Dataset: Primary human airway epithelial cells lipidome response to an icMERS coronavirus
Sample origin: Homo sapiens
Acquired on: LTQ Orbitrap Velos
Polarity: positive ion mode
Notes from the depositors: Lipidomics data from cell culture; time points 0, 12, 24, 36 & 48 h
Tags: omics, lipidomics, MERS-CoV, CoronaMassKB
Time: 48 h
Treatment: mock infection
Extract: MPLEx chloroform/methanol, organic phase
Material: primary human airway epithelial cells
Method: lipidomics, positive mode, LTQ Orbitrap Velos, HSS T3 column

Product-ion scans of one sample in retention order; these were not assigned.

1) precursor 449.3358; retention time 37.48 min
(109.1147,34) / (123.0162,47) / (193.1611,29) / (223.1924,33) / (263.3011,47) / (305.3689,37) / (333.4107,28) / (338.2540,29) /
(361.4229,30) / (364.0287,35) / (365.2513,57) / (368.9748,27) / (375.4330,36) / (389.3024,100) / (391.4286,91) / (393.3261,39) /
(403.4410,37) / (407.4613,29) / (413.3900,123) / (431.4276,999) / (432.3903,85) / (433.3073,65)

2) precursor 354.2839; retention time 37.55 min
(103.0533,999) / (118.1369,27) / (175.0756,659) / (296.2316,21) / (298.2994,24) / (308.1428,21) / (312.3546,21) / (336.3695,155) /
(337.2517,352)

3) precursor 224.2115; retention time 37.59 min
(124.1576,940) / (125.1430,105) / (127.1612,60) / (138.1419,802) / (139.1268,55) / (141.1135,74) / (152.1685,999) / (164.0912,101) /
(165.0752,63) / (166.2126,56) / (167.1718,473) / (167.9946,23) / (182.2256,113) / (206.2580,164) / (207.2327,112)

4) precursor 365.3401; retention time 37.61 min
(95.0854,365) / (97.1010,280) / (109.1009,729) / (111.0801,169) / (111.1166,246) / (113.0594,999) / (123.0801,294) / (123.1165,725) /
(127.0749,268) / (137.0957,351) / (137.1321,599) / (141.0905,256) / (151.1113,249) / (151.1477,524) / (155.1060,249) / (165.1632,252) /
(179.1425,162) / (179.1788,166) / (197.1528,179) / (319.3352,246) / (347.3295,210) / (365.3379,521)

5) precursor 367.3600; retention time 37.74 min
(95.0825,67) / (109.1046,136) / (111.1113,83) / (121.1491,39) / (123.1355,155) / (125.0821,82) / (137.1510,124) / (149.1376,158) /
(153.1992,71) / (163.1773,68) / (165.2006,47) / (166.9590,51) / (177.2264,42) / (191.2209,216) / (283.2685,56) / (291.3589,58) /
(307.2975,42) / (309.2220,124) / (311.3638,79) / (325.2845,41) / (349.3657,999) / (350.3095,62)

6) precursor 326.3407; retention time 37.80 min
(139.1698,60) / (142.1780,63) / (160.1152,44) / (166.1534,110) / (183.1499,167) / (199.0563,46) / (208.8304,54) / (214.9204,45) /
(242.0163,44) / (251.0198,49) / (265.1648,63) / (266.2388,74) / (267.2986,56) / (269.1988,46) / (270.2269,96) / (273.2940,38) /
(281.3067,129) / (283.2819,36) / (284.3027,569) / (294.2619,64) / (308.2662,999) / (309.1847,456)

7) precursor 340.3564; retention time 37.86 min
(242.2009,162) / (266.2942,37) / (270.1882,42) / (280.1187,80) / (281.1243,31) / (282.3143,25) / (284.2304,36) / (298.1120,22) /
(310.3769,60) / (312.3849,999) / (313.3286,29) / (322.2676,266) / (323.2523,115)

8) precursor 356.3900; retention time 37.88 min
(103.0798,51) / (176.1340,32) / (267.9870,27) / (270.7113,24) / (295.3260,23) / (296.2791,48) / (299.1709,23) / (300.3758,210) /
(312.1746,33) / (314.2907,136) / (321.2363,44) / (326.1930,31) / (328.3345,225) / (338.3770,999) / (339.3184,190)

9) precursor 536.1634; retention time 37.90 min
(149.0445,484) / (167.0550,192) / (221.0840,97) / (223.0631,100) / (225.0424,28) / (239.0945,62) / (281.0503,534) / (299.0609,999) /
(326.9641,24) / (341.0172,65) / (344.9757,206) / (355.0680,23) / (359.0276,156) / (415.0353,428) / (417.8560,68) / (476.8687,77)

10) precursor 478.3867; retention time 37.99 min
(195.0017,425) / (210.1974,69) / (275.2665,75) / (357.2780,112) / (378.1880,61) / (391.2819,137) / (393.0241,154) / (404.2645,63) /
(414.9650,69) / (418.1306,241) / (419.2684,201) / (422.3571,157) / (423.2465,63) / (432.4099,61) / (434.0759,102) / (436.3314,84) /
(442.4838,107) / (443.4247,132) / (446.3942,60) / (459.4192,103) / (460.3609,999) / (461.3268,841)

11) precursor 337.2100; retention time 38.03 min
(95.0214,185) / (97.1301,164) / (109.1248,215) / (127.1420,112) / (137.1466,280) / (151.0764,427) / (152.8158,138) / (205.2468,104) /
(207.2361,236) / (217.1027,125) / (223.2008,185) / (225.2175,242) / (249.2550,187) / (263.2369,300) / (277.1441,481) / (278.1437,124) /
(279.3318,307) / (281.2505,110) / (295.3541,215) / (301.3564,431) / (302.6766,156) / (320.2642,999)

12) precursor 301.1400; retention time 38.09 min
(123.1006,36) / (135.1314,38) / (140.0663,30) / (177.1534,26) / (201.1188,42) / (202.1503,58) / (207.1810,23) / (209.2543,28) /
(238.8630,47) / (241.1591,142) / (242.1644,83) / (244.3093,76) / (245.2118,31) / (265.1378,46) / (265.7462,42) / (269.2234,26) /
(271.2536,56) / (273.3416,301) / (282.3472,129) / (283.2561,999) / (284.2916,98) / (286.9092,43)
